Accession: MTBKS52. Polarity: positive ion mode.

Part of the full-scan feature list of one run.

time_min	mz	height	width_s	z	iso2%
0.74	330.837	3.8e1	3	-	-
0.78	612.670	5.4e1	2	-	-
0.79	1040.405	5.9e1	3	-	-
0.80	1217.270	3.9e1	3	-	-
0.85	134.049	6.2e1	15	-	-
0.85	486.678	3.0e1	3	-	-
0.85	312.807	2.2e1	2	-	-
0.85	258.101	6.6e1	4	-	-
0.85	298.983	3.7e1	4	-	-
0.86	305.124	5.3e1	7	-	-
0.86	388.888	3.2e1	2	-	-
0.87	448.723	2.3e1	4	-	-
0.88	564.179	4.7e1	3	-	-
0.88	277.023	3.2e1	3	-	-
0.92	432.151	5.8e1	3	-	-
0.93	1067.228	5.8e1	4	-	-
0.93	712.146	4.8e1	3	-	-
0.93	115.044	3.8e1	5	-	-
0.94	332.121	6.2e1	3	-	-
0.94	152.058	5.9e1	2	-	-
0.94	381.634	5.7e1	4	-	-
0.94	1578.838	5.5e1	3	-	-
0.94	174.079	5.5e1	2	-	-
0.94	541.101	5.0e1	3	-	-
0.94	1750.889	4.1e1	2	-	-
0.94	477.148	2.5e1	4	-	-
0.94	106.054	2.1e1	3	-	-
0.95	261.030	5.7e1	3	-	-
0.95	448.141	5.1e1	4	-	-
0.95	381.526	4.8e1	2	-	-
0.95	396.016	3.7e1	5	1	-
0.95	337.074	3.7e1	5	-	-
0.95	631.107	2.8e1	3	-	-
0.95	360.126	1.8e1	5	-	-
0.96	204.130	4.1e1	4	-	-
0.96	1241.093	3.4e1	4	-	-
0.96	455.095	3.1e1	5	-	-
0.97	275.986	2.8e1	5	-	-
0.97	184.075	2.7e1	5	-	-
0.97	531.028	2.5e1	8	-	-
0.97	157.010	2.1e1	5	-	-
0.98	585.064	5.4e1	3	-	-
0.98	861.040	3.6e1	5	-	-
0.98	1217.078	1.8e1	2	-	-
0.99	227.014	4.1e1	4	-	-
0.99	125.030	1.6e1	3	-	-
0.99	367.987	1.1e1	3	-	-
1.00	169.015	6.5e1	3	-	-
1.00	518.980	3.9e1	7	-	-
1.00	660.968	2.6e1	4	-	-
1.00	652.893	2.3e1	3	-	-
1.00	1223.070	2.2e1	3	-	-
1.01	518.973	4.6e1	5	-	-
1.01	896.999	2.9e1	5	-	-
1.01	219.023	2.0e1	5	-	-
1.02	348.051	3.3e1	4	-	-
1.02	265.008	3.2e1	7	-	-
1.02	210.936	2.1e1	11	-	-
1.02	106.056	1.4e1	5	-	-
1.02	911.955	1.3e1	5	-	-
1.03	490.155	5.8e1	6	-	-
1.03	138.053	1.1e1	4	-	-
1.04	723.149	5.1e1	4	-	-
1.04	175.121	2.1e1	3	-	-
1.05	127.041	3.4e1	5	-	-
1.05	576.058	2.8e1	4	-	-
1.06	739.092	2.9e1	4	-	-
1.06	477.131	1.2e1	5	-	-
1.06	778.075	1.0e1	5	-	-
1.07	366.087	1.9e1	5	-	-
1.07	396.012	5.0e1	7	-	-
1.07	115.045	1.8e1	3	-	-
1.07	496.969	1.1e1	4	-	-
1.08	396.020	4.3e1	7	-	-
1.08	494.992	2.8e1	9	-	-
1.09	184.073	2.2e1	4	-	-
1.09	493.982	1.6e1	4	-	-
1.10	244.971	1.5e1	4	-	-
1.11	246.977	1.0e1	4	-	-
1.12	157.014	2.7e1	3	-	-
1.13	486.007	1.3e1	3	-	-
1.14	475.163	1.2e1	4	-	-
1.14	138.060	1.0e1	7	-	-
1.15	322.958	3.7e1	3	-	-
1.15	397.015	1.9e1	3	-	-
1.16	321.958	2.0e1	6	-	-
1.16	496.988	1.1e1	3	-	-
1.16	552.996	1.0e1	5	-	-
1.17	434.980	1.4e1	4	-	-
1.18	489.161	1.5e1	4	-	-
1.18	490.144	1.4e1	3	-	-
1.19	133.059	2.9e1	6	-	-
1.19	115.046	2.4e1	4	-	-
1.19	134.046	2.2e1	3	-	-
1.19	130.971	1.1e1	7	-	-
1.20	242.985	2.8e1	4	-	-
1.21	362.981	3.6e1	5	-	-
1.21	127.044	3.2e1	6	-	-
1.21	157.012	2.6e1	5	-	-
1.23	165.058	1.2e1	3	-	-
1.24	275.982	4.3e1	10	-	-
1.24	113.969	2.0e1	15	-	-
1.24	128.954	1.4e1	11	-	-
1.24	130.971	1.1e1	7	-	-
1.25	127.041	3.1e1	8	-	-
1.25	115.042	1.9e1	5	-	-
1.25	189.034	1.6e1	5	-	-
1.29	514.093	3.8e1	3	-	-
1.30	460.182	4.2e1	6	-	-
1.30	133.060	3.0e1	6	-	-
1.30	174.076	2.6e1	4	-	-
1.30	128.077	1.0e1	2	-	-
1.31	152.058	6.5e1	4	-	-
1.31	461.178	1.7e1	3	-	-
1.32	390.948	1.0e1	5	-	-
1.33	136.065	5.5e1	3	-	-
1.33	130.095	2.2e1	3	-	-
1.33	101.028	2.1e1	6	-	-
1.34	130.978	1.0e1	4	-	-
1.34	589.026	1.2e1	5	-	-
1.36	263.011	5.4e1	6	-	-
1.37	158.961	1.6e1	5	-	-
1.38	139.008	3.7e1	4	-	-
1.38	451.950	1.3e1	4	-	-
1.38	101.031	1.0e1	6	-	-
1.39	227.009	1.2e1	2	-	-
1.40	152.057	1.2e1	5	-	-
1.41	104.057	3.9e1	6	-	-
1.41	435.940	2.7e1	8	-	-
1.41	307.021	1.7e1	6	-	-
1.41	127.041	1.6e1	7	-	-
1.41	286.963	1.2e1	4	-	-
1.43	123.052	4.7e1	10	-	-
1.43	175.027	3.3e1	6	-	-
1.44	465.957	2.7e1	2	-	-
1.44	147.078	2.1e1	7	-	-
1.44	102.061	1.5e1	4	-	-
1.44	589.042	1.2e1	4	-	-
1.45	419.943	4.4e1	7	-	-
1.45	464.957	1.5e1	4	-	-
1.46	601.048	1.8e1	4	-	-
1.46	348.935	1.0e1	3	-	-
1.48	329.910	1.5e1	5	-	-
1.48	130.972	1.2e1	8	-	-
1.48	145.050	1.0e1	5	-	-
1.49	141.020	6.0e1	7	-	-
1.49	125.025	5.6e1	8	-	-
1.49	329.919	1.4e1	6	-	-
1.49	431.000	1.4e1	4	-	-
1.50	405.965	5.3e1	4	-	-
1.50	461.943	4.5e1	6	-	-
1.50	130.054	4.3e1	8	-	-
1.51	143.038	6.4e1	7	-	-
1.51	227.013	6.1e1	5	-	-
1.51	244.983	3.0e1	5	-	-
1.51	123.012	2.5e1	7	-	-
1.51	222.058	5.1e1	6	-	-
1.51	287.970	2.0e1	8	-	-
1.52	228.044	2.9e1	4	-	-
1.52	147.074	1.6e1	6	-	-
1.52	588.022	1.5e1	4	-	-
1.53	439.974	3.0e1	3	-	-
1.53	391.971	2.5e1	5	-	-
1.53	589.036	2.0e1	4	-	-
1.53	445.962	1.7e1	4	-	-
1.53	130.978	1.1e1	4	-	-
1.54	440.961	4.1e1	3	-	-
1.54	407.974	1.7e1	6	-	-
1.54	591.034	1.1e1	5	-	-
1.55	157.013	4.9e1	7	-	-
1.56	408.997	5.6e1	6	-	-
1.56	291.949	1.6e1	6	-	-
1.56	111.012	5.2e1	8	-	-
1.56	452.966	2.4e1	3	-	-
1.56	347.952	1.4e1	2	-	-
1.56	115.046	1.3e1	6	-	-
1.57	130.050	6.0e1	5	-	-
1.57	157.998	1.1e1	3	-	-
1.61	229.149	3.3e1	2	-	-
1.61	104.112	2.6e1	7	-	-
1.61	127.045	2.0e1	5	-	-
1.62	158.962	3.3e1	15	-	-
1.63	113.970	2.4e1	11	-	-
1.64	128.953	2.6e1	7	-	-
1.66	127.042	1.6e1	10	-	-
1.66	188.090	1.2e1	7	-	-
1.66	229.980	1.2e1	6	-	-
1.67	211.961	2.1e1	6	-	-
1.67	169.010	1.8e1	8	-	-
1.67	348.059	4.5e1	9	-	-
1.67	673.130	3.8e1	7	-	-
1.68	128.957	2.3e1	6	-	-
1.69	338.077	2.8e1	9	-	-
1.70	141.961	4.8e1	13	-	-
1.70	117.935	1.0e1	7	-	-
1.71	256.127	3.1e1	4	-	-
1.73	275.981	1.8e1	4	-	-
1.73	104.115	1.9e1	5	-	-
1.74	143.035	1.3e1	9	-	-
1.76	160.107	2.7e1	6	-	-
